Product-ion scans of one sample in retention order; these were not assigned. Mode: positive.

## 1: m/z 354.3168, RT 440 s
76.024 40
80.024 47
95.019 40
97.047 51
135.078 55
167.183 39
184.167 40
211.043 50
251.275 42
283.112 47
313.292 304
314.306 67
315.303 70
331.303 999
332.306 279
333.306 138
349.323 43
354.317 985

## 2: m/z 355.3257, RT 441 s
76.999 45
95.020 63
97.106 46
117.077 91
147.082 51
196.984 49
198.190 60
247.224 46
313.290 204
314.295 180
315.297 51
319.871 59
331.302 999
332.303 255
333.304 91
338.335 80
349.312 76
353.261 73

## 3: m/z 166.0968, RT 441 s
81.067 126
124.088 548
166.099 999

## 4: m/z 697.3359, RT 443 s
337.023 109
393.082 129
394.085 31
525.176 78
581.245 171
582.242 65
637.307 235
638.311 123
639.321 35
659.287 999
660.285 142

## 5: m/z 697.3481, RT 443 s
337.026 38
394.082 32
525.180 40
581.233 102
582.252 41
637.306 338
638.308 118
659.289 999
660.287 163
677.310 53

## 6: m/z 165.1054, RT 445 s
124.087 999
125.085 356
148.081 248

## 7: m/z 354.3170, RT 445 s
99.062 69
113.076 78
119.093 41
123.118 53
131.088 39
147.087 49
149.066 53
162.097 47
180.110 52
246.233 61
253.171 52
301.251 50
313.292 118
314.298 37
331.303 770
332.304 154
349.305 71
354.317 999

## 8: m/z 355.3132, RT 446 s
99.062 72
101.041 44
103.055 42
115.060 41
117.070 62
135.086 62
139.149 39
147.083 45
211.204 38
231.133 44
313.292 292
314.290 102
329.289 39
331.303 999
332.305 342
339.299 45
349.312 230
353.264 63

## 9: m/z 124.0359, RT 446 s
123.093 120
124.036 151
124.086 999

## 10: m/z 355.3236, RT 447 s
79.000 62
97.105 59
105.059 63
111.059 67
117.078 65
121.076 65
127.094 90
135.082 64
145.104 117
147.084 165
213.095 73
271.241 67
313.288 192
314.294 94
331.300 999
332.311 232
333.305 76
355.321 371

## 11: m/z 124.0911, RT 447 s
107.060 13
109.055 39
124.087 999

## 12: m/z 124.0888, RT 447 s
123.093 44
124.036 233
124.087 999

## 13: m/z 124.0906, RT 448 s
123.094 40
124.037 133
124.087 999

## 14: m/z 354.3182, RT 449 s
77.004 45
93.040 54
97.046 55
99.063 72
121.070 60
131.088 35
147.082 83
148.077 36
155.179 34
158.107 35
219.115 66
220.087 35
276.241 42
313.291 130
314.292 103
331.305 999
332.308 215
354.319 703

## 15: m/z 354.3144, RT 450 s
95.089 90
97.047 86
99.065 121
113.078 95
114.080 82
121.072 84
127.089 64
131.085 230
135.086 72
154.092 61
165.088 57
193.194 59
313.288 147
314.297 77
331.304 829
332.300 330
349.310 127
354.317 999

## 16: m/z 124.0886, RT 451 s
107.058 31
124.088 999

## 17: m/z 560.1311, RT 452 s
166.082 168
208.040 149
223.065 265
224.067 181
245.137 158
269.013 213
269.182 162
288.006 230
300.072 162
301.208 171
357.083 200
373.097 469
374.098 207
375.096 233
391.279 184
439.356 145
541.320 155
560.137 999

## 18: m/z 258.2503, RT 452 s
103.075 71
110.105 155
187.171 330
229.086 116
256.127 110
258.252 999

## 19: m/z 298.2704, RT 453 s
96.087 125
123.084 125
123.120 123
165.151 116
228.120 127
239.234 663
240.249 198
257.102 158
257.246 999
258.253 105
259.139 75
259.253 101
275.260 189
277.262 77
279.228 116
296.257 75

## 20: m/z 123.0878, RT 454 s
105.067 126
107.060 141
123.091 999

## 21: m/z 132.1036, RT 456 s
86.099 684
132.101 999

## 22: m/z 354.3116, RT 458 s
87.028 32
95.019 43
97.102 35
117.072 85
121.069 36
131.089 68
139.094 38
147.083 53
191.015 33
313.293 165
314.295 72
331.305 999
332.305 169
349.319 86
350.302 31

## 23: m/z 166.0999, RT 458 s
118.932 39
119.077 46
120.082 71
124.087 117
125.081 48
125.098 45
151.010 117
166.098 999

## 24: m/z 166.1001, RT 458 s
107.062 44
124.085 270
125.076 108
125.101 59
166.098 999

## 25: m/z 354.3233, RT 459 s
85.051 64
97.100 61
117.073 51
123.113 48
131.090 172
147.085 45
179.171 52
203.181 48
284.265 53
292.305 58
309.309 54
313.293 221
315.300 67
331.305 999
332.303 150
333.307 63
349.313 79
351.313 47

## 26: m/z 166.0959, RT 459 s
123.088 38
124.092 125
125.071 70
151.009 45
166.098 999

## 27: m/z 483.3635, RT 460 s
95.088 393
97.101 965
125.096 999
145.106 444
169.055 393
175.107 333
189.116 691
190.122 427
213.112 478
227.128 580
228.132 640
269.182 393
273.249 299
281.287 393
321.281 580
338.153 435
405.002 333
409.357 384

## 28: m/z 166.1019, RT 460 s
84.040 215
102.009 138
123.090 280
124.088 999
125.080 248

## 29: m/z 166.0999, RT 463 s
83.059 61
110.064 77
120.079 62
121.080 49
124.086 225
126.065 33
166.096 999

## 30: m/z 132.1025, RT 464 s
86.096 451
99.546 218
121.970 138
132.102 999

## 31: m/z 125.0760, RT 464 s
84.043 999

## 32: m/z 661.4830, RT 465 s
101.023 160
101.091 134
165.093 138
175.125 105
230.141 108
233.174 195
273.213 103
275.164 103
291.214 187
311.953 143
348.147 101
355.243 112
423.352 116
429.337 97
521.288 110
581.418 110
658.517 191
661.479 999

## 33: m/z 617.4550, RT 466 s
111.079 87
127.076 61
212.130 49
227.024 70
239.179 65
243.152 63
246.941 77
247.939 61
251.136 107
255.220 57
269.938 51
323.204 57
323.234 132
369.209 87
426.404 55
515.381 59
614.389 77
617.459 999

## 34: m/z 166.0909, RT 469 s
96.057 128
107.059 115
124.088 999
125.083 101
148.082 99

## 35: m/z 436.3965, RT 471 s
89.056 161
135.078 161
163.083 99
195.123 134
196.122 40
215.100 85
239.038 92
292.971 112
399.242 114
419.371 999
420.375 336
423.718 38

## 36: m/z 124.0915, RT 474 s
123.040 15
123.089 38
124.037 109
124.087 999

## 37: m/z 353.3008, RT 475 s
79.021 40
95.016 70
99.063 88
103.078 33
111.119 40
117.073 33
131.090 134
135.114 35
147.081 36
303.278 40
313.296 99
331.261 41
331.302 999
332.306 166
335.222 31
349.308 36
353.297 149

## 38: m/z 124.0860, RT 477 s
84.040 13
124.087 999

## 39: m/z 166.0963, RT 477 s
124.087 139
166.097 999

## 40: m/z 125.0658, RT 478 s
108.054 999

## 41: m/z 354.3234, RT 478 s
77.007 36
95.012 43
97.091 33
115.054 32
123.119 37
131.091 44
147.088 76
187.148 40
257.232 38
313.293 274
314.293 46
315.291 32
331.303 999
332.304 204
333.311 37
337.358 31
349.320 41
354.320 911

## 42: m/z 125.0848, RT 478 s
115.960 105
125.084 999

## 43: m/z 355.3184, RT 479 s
79.021 53
97.065 58
99.061 90
119.100 56
131.084 134
132.084 64
133.104 56
147.085 78
152.080 60
275.256 57
294.121 56
313.299 79
314.291 94
329.287 66
331.304 999
332.309 384
349.295 71
355.320 334

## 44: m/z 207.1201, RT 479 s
111.052 57
124.085 309
148.087 666
165.090 252
165.113 999
165.148 247
166.093 423
167.116 214

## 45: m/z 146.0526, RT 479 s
103.050 223
104.047 999
112.003 51
121.969 293
122.019 232
123.961 325
128.111 349
130.023 242
131.960 116

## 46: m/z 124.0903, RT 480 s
123.091 46
123.962 14
124.037 103
124.087 999

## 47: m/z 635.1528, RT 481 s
233.177 129
262.110 124
289.193 99
305.176 105
331.171 77
356.075 144
356.156 85
357.067 115
359.254 72
405.263 82
421.296 127
423.314 84
435.403 89
617.484 74
628.948 90
633.155 999
633.349 97
635.148 249

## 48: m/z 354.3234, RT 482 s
97.043 39
99.063 51
111.118 35
113.083 38
131.090 103
132.085 46
149.101 59
150.113 39
161.096 38
285.262 78
313.294 166
314.291 70
315.289 63
331.302 999
332.308 206
349.310 160
350.344 36
354.318 820

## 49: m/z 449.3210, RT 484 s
124.037 319
235.895 357
283.135 367
348.294 227
447.249 167
447.289 195
447.329 999

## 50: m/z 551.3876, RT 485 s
125.069 75
189.065 207
196.864 109
207.119 98
222.867 80
233.025 107
273.942 107
298.345 130
299.360 94
345.157 111
357.319 88
407.315 90
458.363 98
490.281 117
511.391 82
548.428 103
549.409 153
551.390 999

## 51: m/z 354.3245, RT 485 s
99.062 116
101.039 51
115.079 50
117.074 131
129.069 48
147.083 47
175.139 49
177.125 51
230.135 48
313.298 116
314.292 48
315.306 60
329.298 73
331.304 999
332.304 352
333.308 65
349.310 57
349.361 44

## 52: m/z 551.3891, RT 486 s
139.112 130
177.113 81
216.110 92
248.909 79
277.104 76
307.166 77
315.939 113
318.285 63
355.078 67
403.966 90
407.310 63
415.220 99
491.340 74
510.261 123
523.289 72
549.371 529
549.425 116
551.391 999

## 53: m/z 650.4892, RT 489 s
99.085 234
140.062 199
157.117 245
165.110 188
205.124 218
210.151 234
233.172 195
267.180 348
291.208 195
292.229 188
311.157 207
319.194 195
381.265 509
462.353 662
481.354 214
598.483 241
647.471 241
650.496 999

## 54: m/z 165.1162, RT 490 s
84.042 602
124.087 999
148.085 643

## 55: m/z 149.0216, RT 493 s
120.020 182
149.024 999

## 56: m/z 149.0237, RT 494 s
148.048 145
148.082 191
148.840 166
149.024 999
149.080 272

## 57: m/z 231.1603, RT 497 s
89.056 701
130.024 761
148.083 567
162.099 999
174.102 895
190.055 820

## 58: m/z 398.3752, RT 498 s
109.102 183
110.103 349
143.106 145
198.181 174
239.242 280
296.283 208
296.315 191
297.304 387
303.304 196
307.262 268
308.297 196
321.318 293
322.319 289
338.340 999
339.347 982
340.349 140
352.821 234
396.362 459

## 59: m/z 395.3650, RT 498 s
99.076 349
139.146 397
145.103 434
175.151 277
187.154 337
217.186 265
225.149 337
227.177 331
231.199 325
244.116 301
336.202 277
338.337 999
339.310 295
349.348 458
379.315 349
393.165 337
393.295 397
393.344 277

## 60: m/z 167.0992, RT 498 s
124.088 999
125.064 335
150.064 296
151.016 381
167.103 927

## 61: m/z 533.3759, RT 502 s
101.070 194
225.089 126
291.159 148
335.191 92
382.796 80
388.130 89
424.332 49
455.313 148
490.038 129
531.310 157
531.346 65
531.406 101
533.374 999

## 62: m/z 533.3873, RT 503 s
123.038 187
128.079 319
174.993 276
218.162 190
236.170 183
291.219 338
323.886 179
342.765 245
445.201 140
447.212 171
464.177 190
490.961 144
495.400 210
512.405 187
528.887 214
531.247 117
531.276 101
533.382 999

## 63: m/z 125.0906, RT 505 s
124.086 999
124.277 14
124.481 11
125.083 180

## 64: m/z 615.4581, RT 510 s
101.059 126
123.116 140
169.082 118
174.141 131
211.054 161
231.163 120
244.159 170
301.165 131
357.317 129
383.376 150
393.354 140
411.359 999
412.367 342
413.360 142
429.377 315
578.454 123
598.449 150
612.301 183

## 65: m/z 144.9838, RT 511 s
102.071 36
103.051 49
103.962 69
104.045 399
121.968 506
122.019 65
129.026 51
131.961 62
144.981 999

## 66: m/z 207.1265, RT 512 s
121.031 190
125.070 206
150.074 293
165.115 999
166.097 337

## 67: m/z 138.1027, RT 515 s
111.093 193
138.100 999

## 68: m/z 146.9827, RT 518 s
103.044 240
104.046 660
105.044 188
123.966 999
133.955 185
146.982 371

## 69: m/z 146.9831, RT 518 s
87.019 128
104.045 455
105.957 128
105.986 69
121.963 90
123.965 658
130.027 121
135.902 136
146.980 999

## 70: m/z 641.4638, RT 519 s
117.094 199
134.121 169
141.093 110
150.054 112
175.137 290
185.117 105
195.097 94
209.114 107
211.089 233
277.141 119
320.185 155
321.234 121
385.205 210
505.331 96
626.285 160
638.494 107
639.425 94
641.473 999

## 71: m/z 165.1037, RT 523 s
83.061 174
85.041 87
124.086 999
126.015 90

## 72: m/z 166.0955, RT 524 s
83.063 36
108.063 33
123.084 29
124.084 155
124.881 32
125.068 36
125.081 39
148.082 38
149.022 45
150.065 73
151.014 26
166.097 999

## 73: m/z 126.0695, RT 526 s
125.073 297
125.087 656
126.067 999
126.093 162

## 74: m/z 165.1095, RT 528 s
124.086 999
125.069 219
148.088 149

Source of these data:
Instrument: maXis
Study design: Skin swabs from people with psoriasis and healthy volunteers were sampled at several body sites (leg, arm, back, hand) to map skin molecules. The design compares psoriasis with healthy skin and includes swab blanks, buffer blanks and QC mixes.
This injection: run type: blank
Title: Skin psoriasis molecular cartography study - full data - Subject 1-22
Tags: Skin, Psoriasis
MassIVE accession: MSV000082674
